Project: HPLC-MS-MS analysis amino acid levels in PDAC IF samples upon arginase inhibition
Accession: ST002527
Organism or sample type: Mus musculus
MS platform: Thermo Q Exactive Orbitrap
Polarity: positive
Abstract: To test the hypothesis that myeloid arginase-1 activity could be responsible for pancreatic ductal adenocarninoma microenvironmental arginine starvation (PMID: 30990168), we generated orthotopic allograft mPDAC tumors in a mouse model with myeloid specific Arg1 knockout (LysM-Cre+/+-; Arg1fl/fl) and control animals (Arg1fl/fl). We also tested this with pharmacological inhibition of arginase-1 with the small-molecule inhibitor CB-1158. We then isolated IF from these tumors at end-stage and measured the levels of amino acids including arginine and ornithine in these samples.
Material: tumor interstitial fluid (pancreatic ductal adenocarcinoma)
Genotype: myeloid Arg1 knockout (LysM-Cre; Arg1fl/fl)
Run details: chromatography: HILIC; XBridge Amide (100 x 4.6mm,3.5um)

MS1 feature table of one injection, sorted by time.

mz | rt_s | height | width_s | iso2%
173.1167 | 417 | 1.1e5 | 7 | -
180.0431 | 417 | 9.1e4 | 19 | -
137.7954 | 417 | 8.3e4 | 7 | -
451.2137 | 417 | 8.0e4 | 7 | -
114.0605 | 417 | 7.9e4 | 11 | -
221.1620 | 417 | 5.6e4 | 9 | -
316.2736 | 417 | 5.6e4 | 6 | -
114.0541 | 417 | 4.6e4 | 17 | -
164.0680 | 417 | 4.6e4 | 6 | -
490.2845 | 417 | 4.4e4 | 8 | -
204.0156 | 417 | 4.1e4 | 20 | -
326.1956 | 417 | 3.8e4 | 10 | -
147.1125 | 417 | 3.3e4 | 46 | -
345.2488 | 419 | 6.4e5 | 6 | -
96.9217 | 419 | 5.7e5 | 22 | -
153.0899 | 419 | 5.0e5 | 7 | -
101.0709 | 419 | 3.6e5 | 86 | -
121.0396 | 419 | 3.1e5 | 7 | -
137.1013 | 419 | 3.1e5 | 7 | -
266.1383 | 419 | 3.1e5 | 7 | -
274.1645 | 419 | 3.0e5 | 6 | -
137.0271 | 419 | 2.6e5 | 10 | -
155.0870 | 419 | 1.6e5 | 7 | -
111.0916 | 419 | 1.6e5 | 40 | -
146.1171 | 419 | 1.5e5 | 11 | -
98.9186 | 419 | 1.4e5 | 22 | -
446.2589 | 419 | 1.3e5 | 6 | -
300.1796 | 419 | 1.1e5 | 6 | -
232.9599 | 419 | 1.1e5 | 6 | -
213.9341 | 419 | 9.9e4 | 19 | -
136.3006 | 419 | 9.6e4 | 7 | -
137.7971 | 419 | 9.4e4 | 7 | -
188.1279 | 419 | 8.9e4 | 10 | -
197.9602 | 419 | 7.7e4 | 9 | -
238.9867 | 419 | 6.5e4 | 6 | -
104.1069 | 419 | 6.2e4 | 39 | -
110.0348 | 419 | 5.7e4 | 10 | -
136.3024 | 419 | 5.3e4 | 9 | -
148.1329 | 419 | 3.6e4 | 17 | -
300.1661 | 419 | 3.6e4 | 6 | -
